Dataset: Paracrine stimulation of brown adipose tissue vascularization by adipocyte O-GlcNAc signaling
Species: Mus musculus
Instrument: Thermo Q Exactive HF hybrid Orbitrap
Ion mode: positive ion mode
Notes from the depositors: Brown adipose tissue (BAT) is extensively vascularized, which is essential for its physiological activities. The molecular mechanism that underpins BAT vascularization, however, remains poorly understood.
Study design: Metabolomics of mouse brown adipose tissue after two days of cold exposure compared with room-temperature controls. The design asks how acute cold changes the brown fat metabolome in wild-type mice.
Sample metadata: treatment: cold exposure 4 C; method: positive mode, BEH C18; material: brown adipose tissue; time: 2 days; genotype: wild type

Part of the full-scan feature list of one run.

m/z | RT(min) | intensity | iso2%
159.969 | 3.76 | 1.4e6 | -
98.984 | 3.76 | 1.1e6 | -
123.055 | 3.76 | 9.3e5 | -
118.943 | 3.76 | 6.6e5 | -
125.986 | 3.76 | 3.8e5 | -
428.250 | 3.77 | 7.1e5 | -
116.986 | 3.79 | 1.1e6 | -
359.104 | 3.79 | 3.3e5 | -
299.171 | 3.80 | 3.7e5 | -
181.987 | 3.81 | 2.3e6 | -
132.958 | 3.81 | 1.7e6 | -
329.522 | 3.81 | 8.4e5 | -
310.515 | 3.81 | 5.3e5 | -
84.960 | 3.83 | 2.5e6 | -
320.124 | 3.83 | 1.1e6 | -
261.144 | 3.83 | 5.6e5 | -
422.232 | 3.83 | 3.8e5 | -
172.977 | 3.84 | 3.3e6 | -
73.065 | 3.84 | 2.5e6 | -
143.959 | 3.84 | 1.8e6 | -
172.006 | 3.88 | 2.5e6 | 6
132.958 | 3.88 | 1.8e6 | -
193.988 | 3.89 | 6.9e5 | -
118.086 | 3.90 | 3.0e6 | -
181.987 | 3.90 | 2.3e6 | -
161.970 | 3.91 | 1.0e6 | -
252.123 | 3.91 | 9.9e5 | -
358.197 | 3.91 | 5.0e5 | -
149.961 | 3.92 | 2.7e6 | -
288.174 | 3.93 | 3.9e5 | -
158.118 | 3.95 | 4.4e5 | -
181.987 | 3.96 | 2.3e6 | -
73.065 | 3.97 | 2.7e6 | -
116.986 | 3.97 | 1.3e6 | -
449.203 | 3.97 | 5.5e5 | -
421.722 | 3.97 | 3.8e5 | -
473.579 | 3.98 | 4.0e5 | -
192.106 | 3.99 | 1.9e6 | 4
175.079 | 3.99 | 1.1e6 | 4
125.986 | 3.99 | 3.5e5 | -
84.960 | 4.00 | 2.6e6 | -
133.966 | 4.01 | 4.5e5 | -
89.940 | 4.01 | 4.4e5 | -
265.155 | 4.02 | 4.7e5 | -
134.997 | 4.03 | 4.0e5 | -
117.980 | 4.03 | 3.5e5 | -
84.960 | 4.04 | 2.7e6 | -
73.065 | 4.04 | 2.7e6 | -
143.959 | 4.04 | 1.9e6 | -
116.972 | 4.05 | 1.4e6 | -
160.133 | 4.05 | 5.7e5 | -
125.986 | 4.05 | 3.4e5 | -
182.115 | 4.05 | 3.3e5 | -
116.986 | 4.06 | 1.4e6 | -
311.187 | 4.06 | 4.2e5 | -
141.959 | 4.07 | 4.6e6 | -
149.961 | 4.07 | 2.5e6 | -
132.958 | 4.07 | 2.0e6 | -
113.964 | 4.07 | 1.6e6 | -
235.181 | 4.08 | 5.7e5 | -
252.123 | 4.09 | 7.0e5 | -
141.959 | 4.10 | 4.5e6 | -
228.134 | 4.11 | 3.5e5 | -
320.160 | 4.12 | 7.8e5 | -
123.055 | 4.14 | 9.0e5 | -
84.960 | 4.16 | 2.7e6 | -
181.987 | 4.16 | 2.2e6 | -
143.959 | 4.16 | 1.9e6 | -
435.188 | 4.16 | 4.8e5 | -
98.984 | 4.17 | 9.6e5 | -
338.189 | 4.17 | 5.6e5 | -
125.986 | 4.17 | 3.4e5 | -
149.961 | 4.18 | 2.5e6 | -
302.196 | 4.18 | 5.6e5 | -
228.134 | 4.19 | 9.0e5 | -
87.081 | 4.20 | 1.6e6 | -
245.186 | 4.21 | 8.2e5 | -
143.959 | 4.23 | 1.9e6 | -
73.065 | 4.24 | 2.9e6 | -
194.081 | 4.26 | 1.9e6 | -
116.986 | 4.26 | 1.6e6 | -
216.063 | 4.26 | 4.6e5 | -
371.229 | 4.26 | 4.0e5 | -
125.986 | 4.28 | 3.6e5 | -
141.959 | 4.29 | 4.5e6 | -
84.960 | 4.29 | 2.8e6 | -
132.958 | 4.29 | 2.1e6 | -
135.044 | 4.30 | 1.6e6 | -
113.096 | 4.31 | 2.3e6 | -
153.089 | 4.31 | 1.1e6 | -
95.086 | 4.31 | 5.6e5 | -
382.454 | 4.31 | 3.4e5 | -
116.986 | 4.32 | 1.5e6 | -
382.203 | 4.32 | 4.8e5 | -
509.269 | 4.32 | 4.6e5 | -
176.128 | 4.33 | 7.7e5 | -
141.959 | 4.35 | 4.5e6 | -
73.065 | 4.35 | 3.1e6 | -
118.086 | 4.35 | 3.1e6 | -
328.223 | 4.35 | 4.3e5 | -
189.016 | 4.35 | 6.8e5 | -
399.127 | 4.35 | 4.2e5 | -
125.986 | 4.35 | 3.5e5 | -
332.589 | 4.36 | 1.2e6 | -
167.034 | 4.36 | 8.8e5 | -
346.197 | 4.37 | 4.8e5 | -
283.601 | 4.37 | 3.7e5 | -
388.254 | 4.37 | 3.6e5 | -
770.734 | 4.37 | 3.4e5 | -
132.958 | 4.38 | 2.1e6 | -
143.959 | 4.38 | 1.9e6 | -
165.089 | 4.38 | 7.5e5 | -
143.107 | 4.38 | 5.7e5 | -
664.172 | 4.39 | 3.7e5 | -
141.959 | 4.40 | 4.3e6 | -
245.186 | 4.40 | 1.3e6 | -
262.119 | 4.40 | 7.3e5 | -
373.244 | 4.40 | 3.5e5 | -
125.986 | 4.42 | 3.3e5 | -
118.086 | 4.43 | 3.0e6 | -
116.986 | 4.43 | 1.6e6 | -
73.065 | 4.44 | 2.9e6 | -
181.987 | 4.44 | 2.1e6 | -
73.065 | 4.48 | 3.1e6 | -
132.958 | 4.48 | 2.1e6 | -
141.089 | 4.49 | 3.9e5 | -
73.065 | 4.51 | 3.2e6 | -
141.959 | 4.53 | 4.3e6 | -
73.065 | 4.54 | 3.1e6 | -
181.987 | 4.55 | 2.1e6 | -
73.065 | 4.57 | 3.0e6 | -
143.959 | 4.57 | 1.8e6 | -
116.986 | 4.57 | 1.7e6 | -
159.969 | 4.57 | 1.2e6 | -
116.972 | 4.57 | 1.2e6 | -
332.218 | 4.57 | 5.3e5 | -
346.222 | 4.57 | 4.1e5 | -
132.958 | 4.58 | 2.2e6 | -
279.170 | 4.58 | 4.7e5 | -
435.732 | 4.59 | 3.7e5 | -
435.481 | 4.59 | 3.3e5 | -
125.986 | 4.62 | 3.5e5 | -
160.133 | 4.63 | 7.2e5 | -
118.086 | 4.65 | 3.1e6 | -
116.986 | 4.66 | 1.7e6 | -
198.128 | 4.66 | 4.2e5 | -
211.144 | 4.67 | 3.4e5 | -
125.986 | 4.69 | 3.4e5 | -
217.107 | 4.70 | 2.2e6 | -
239.089 | 4.70 | 1.6e6 | -
234.134 | 4.70 | 3.9e5 | -
170.118 | 4.72 | 1.5e6 | -
188.128 | 4.72 | 6.8e5 | -
210.110 | 4.72 | 6.4e5 | -
104.964 | 4.74 | 1.3e6 | -
194.115 | 4.75 | 2.5e6 | -
116.986 | 4.75 | 1.9e6 | -
279.170 | 4.75 | 5.9e5 | -
141.959 | 4.75 | 4.3e6 | -
73.065 | 4.75 | 3.0e6 | -
84.960 | 4.76 | 3.2e6 | -
194.116 | 4.76 | 2.7e6 | -
226.142 | 4.76 | 1.5e6 | -
109.101 | 4.76 | 1.5e6 | -
155.107 | 4.76 | 9.0e5 | -
217.191 | 4.76 | 4.0e5 | -
143.959 | 4.77 | 1.9e6 | -
73.065 | 4.78 | 3.1e6 | -
150.969 | 4.78 | 9.2e5 | -
125.986 | 4.78 | 3.8e5 | -
87.081 | 4.79 | 2.4e6 | -
143.107 | 4.80 | 3.6e5 | -
84.960 | 4.82 | 3.1e6 | -
132.958 | 4.82 | 2.4e6 | -
279.170 | 4.82 | 6.0e5 | -
183.063 | 4.82 | 5.1e5 | -
129.055 | 4.82 | 3.6e5 | -
471.282 | 4.86 | 2.2e6 | 4
73.065 | 4.87 | 3.0e6 | -
111.117 | 4.91 | 4.7e5 | -
84.960 | 4.91 | 3.3e6 | -
172.977 | 4.91 | 1.7e6 | -
161.970 | 4.91 | 9.2e5 | -
141.959 | 4.92 | 4.4e6 | -
143.959 | 4.92 | 1.9e6 | -
125.039 | 4.92 | 8.0e5 | -
284.056 | 4.92 | 5.0e5 | -
73.065 | 4.93 | 3.2e6 | -
262.074 | 4.93 | 1.3e6 | 5
360.213 | 4.96 | 4.5e5 | -
104.964 | 4.97 | 1.3e6 | -
113.964 | 5.03 | 1.2e6 | -
451.017 | 5.03 | 4.8e5 | -
451.267 | 5.03 | 4.5e5 | -
181.987 | 5.05 | 1.8e6 | -
109.101 | 5.05 | 5.3e5 | -
184.133 | 5.05 | 4.9e5 | -
174.113 | 5.07 | 1.6e6 | -
196.095 | 5.07 | 5.6e5 | -
84.960 | 5.09 | 3.4e6 | -
